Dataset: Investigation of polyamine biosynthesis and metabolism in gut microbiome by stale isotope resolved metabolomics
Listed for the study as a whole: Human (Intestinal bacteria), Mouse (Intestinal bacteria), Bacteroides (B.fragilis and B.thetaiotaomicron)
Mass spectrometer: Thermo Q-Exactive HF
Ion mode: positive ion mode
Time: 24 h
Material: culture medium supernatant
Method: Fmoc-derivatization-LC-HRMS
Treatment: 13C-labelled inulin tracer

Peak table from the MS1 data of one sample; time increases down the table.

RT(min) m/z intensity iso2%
7.41 144.0806 4.6e5 -
7.42 136.0214 1.7e6 -
7.42 89.0601 3.1e6 -
7.42 91.0394 1.6e6 -
7.42 130.1195 5.3e5 -
7.42 448.2223 5.1e5 -
7.44 130.1547 1.6e6 -
7.44 327.2303 4.9e5 -
7.44 81.0704 2.2e6 -
7.44 101.0964 1.4e6 -
7.45 225.0541 4.7e5 -
7.46 131.1560 7.8e5 -
7.46 130.1988 5.5e5 -
7.46 266.1170 8.5e5 -
7.46 88.0761 5.6e5 -
7.47 500.3785 4.4e5 -
7.48 136.0213 1.8e6 -
7.48 101.0964 1.5e6 -
7.48 89.0601 3.1e6 -
7.48 79.0549 1.7e6 -
7.48 116.0527 1.6e6 -
7.48 109.1014 8.1e5 -
7.48 339.1698 6.1e5 -
7.48 341.1764 4.9e5 -
7.49 104.0497 2.6e6 4
7.50 130.1543 1.6e6 -
7.50 139.1115 1.6e6 -
7.50 88.1125 1.5e6 -
7.50 80.0500 1.4e6 -
7.51 272.2215 7.5e5 -
7.51 102.0916 7.3e5 -
7.51 250.1772 6.4e5 -
7.51 130.1988 5.7e5 -
7.52 175.1479 9.2e5 -
7.52 211.1689 8.4e5 -
7.52 116.0527 1.6e6 -
7.52 193.1585 1.3e6 -
7.53 130.1545 1.8e6 -
7.54 136.0214 1.9e6 -
7.54 229.1987 1.4e6 -
